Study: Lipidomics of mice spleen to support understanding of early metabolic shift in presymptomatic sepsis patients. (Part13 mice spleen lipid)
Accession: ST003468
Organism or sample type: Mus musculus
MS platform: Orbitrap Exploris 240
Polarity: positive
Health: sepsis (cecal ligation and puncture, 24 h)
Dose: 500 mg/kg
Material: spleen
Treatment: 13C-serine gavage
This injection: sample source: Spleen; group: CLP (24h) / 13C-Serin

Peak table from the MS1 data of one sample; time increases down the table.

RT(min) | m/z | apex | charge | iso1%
0.59 | 372.259 | 1.5e6 | - | -
0.59 | 434.780 | 1.5e6 | - | -
0.59 | 244.227 | 1.5e6 | - | -
0.60 | 348.210 | 4.5e6 | - | -
0.60 | 882.568 | 4.1e6 | 1 | 36
0.60 | 460.254 | 3.2e6 | - | -
0.60 | 416.228 | 1.8e6 | - | -
0.62 | 414.337 | 2.5e6 | - | -
0.62 | 241.094 | 2.1e6 | - | -
0.62 | 367.169 | 2.0e6 | - | -
0.63 | 358.258 | 1.8e6 | - | -
0.63 | 471.306 | 1.6e6 | - | -
0.65 | 224.084 | 1.9e6 | - | -
0.66 | 384.296 | 2.6e6 | - | -
0.66 | 357.215 | 2.4e6 | - | -
0.66 | 292.263 | 1.8e6 | - | -
0.66 | 442.337 | 1.7e6 | - | -
0.66 | 309.227 | 1.5e6 | - | -
0.66 | 429.220 | 1.3e6 | - | -
0.67 | 375.210 | 4.5e6 | 1 | 23
0.67 | 344.207 | 4.1e6 | 1 | 20
0.67 | 367.269 | 3.0e6 | - | -
0.67 | 219.174 | 2.2e6 | - | -
0.67 | 725.467 | 1.8e6 | 2 | 69
0.67 | 667.950 | 1.3e6 | - | -
0.67 | 219.102 | 9.2e5 | - | -
0.67 | 251.185 | 8.1e5 | - | -
0.68 | 445.636 | 1.6e6 | - | -
0.68 | 483.981 | 1.4e6 | - | -
0.68 | 399.070 | 1.4e6 | - | -
0.70 | 439.101 | 3.2e6 | - | -
0.70 | 441.099 | 1.2e6 | - | -
0.70 | 250.178 | 1.1e6 | - | -
0.70 | 377.191 | 8.0e5 | - | -
0.71 | 228.196 | 2.3e6 | - | -
0.71 | 206.077 | 1.5e6 | - | -
0.71 | 627.385 | 1.3e6 | 1 | 63
0.71 | 996.601 | 1.0e6 | - | -
0.71 | 263.085 | 7.4e5 | - | -
0.72 | 376.260 | 4.6e6 | 1 | 28
0.72 | 268.999 | 2.7e6 | - | -
0.72 | 498.804 | 2.1e6 | 2 | 86
0.72 | 308.028 | 1.8e6 | - | -
0.72 | 249.105 | 7.4e5 | - | -
0.73 | 587.312 | 3.1e6 | - | -
0.73 | 297.133 | 1.7e6 | - | -
0.73 | 297.106 | 1.6e6 | - | -
0.73 | 547.280 | 1.5e6 | - | -
0.73 | 476.265 | 9.8e5 | - | -
0.73 | 302.160 | 9.3e5 | - | -
0.73 | 441.207 | 8.8e5 | - | -
0.73 | 519.319 | 7.7e5 | - | -
0.75 | 219.095 | 4.6e6 | 1 | 20
0.75 | 203.086 | 4.5e6 | - | -
0.75 | 516.332 | 4.2e6 | 1 | 34
0.75 | 473.264 | 2.6e6 | - | -
0.75 | 446.254 | 2.6e6 | 1 | 41
0.75 | 279.123 | 2.1e6 | - | -
0.75 | 514.297 | 1.8e6 | 1 | 39
0.75 | 851.398 | 1.8e6 | - | -
0.75 | 500.301 | 1.5e6 | - | -
0.75 | 483.248 | 1.4e6 | - | -
0.75 | 475.268 | 9.7e5 | - | -
0.75 | 227.451 | 8.8e5 | - | -
0.75 | 641.399 | 6.3e5 | - | -
0.76 | 736.354 | 3.6e6 | 1 | 44
0.76 | 223.064 | 2.8e6 | - | -
0.76 | 585.338 | 2.1e6 | - | -
0.76 | 703.395 | 1.9e6 | - | -
0.76 | 472.290 | 1.9e6 | - | -
0.76 | 325.026 | 1.5e6 | - | -
0.76 | 341.089 | 1.4e6 | - | -
0.76 | 431.206 | 1.0e6 | - | -
0.77 | 208.072 | 1.8e6 | - | -
0.77 | 289.191 | 1.7e6 | - | -
0.77 | 664.323 | 1.5e6 | - | -
0.78 | 602.333 | 8.6e5 | - | -
0.78 | 312.040 | 8.6e5 | - | -
0.78 | 540.363 | 8.6e5 | - | -
0.78 | 224.063 | 4.9e5 | - | -
0.78 | 443.206 | 4.6e5 | - | -
0.79 | 724.966 | 1.6e6 | - | -
0.79 | 640.393 | 1.6e6 | - | -
0.79 | 367.104 | 1.3e6 | - | -
0.79 | 483.646 | 1.2e6 | - | -
0.79 | 458.289 | 1.1e6 | - | -
0.79 | 385.201 | 7.2e5 | - | -
0.79 | 457.222 | 6.9e5 | - | -
0.79 | 241.100 | 6.5e5 | - | -
0.79 | 345.161 | 6.5e5 | - | -
0.79 | 541.031 | 5.8e5 | - | -
0.79 | 274.274 | 5.4e5 | - | -
0.79 | 546.270 | 5.0e5 | - | -
0.79 | 910.562 | 4.5e5 | - | -
0.80 | 295.101 | 1.1e6 | 1 | 22
0.80 | 997.604 | 6.5e5 | - | -
0.80 | 405.274 | 5.2e5 | - | -
0.80 | 433.782 | 5.1e5 | - | -
0.80 | 405.525 | 3.9e5 | - | -
0.81 | 471.185 | 8.2e5 | 1 | 33
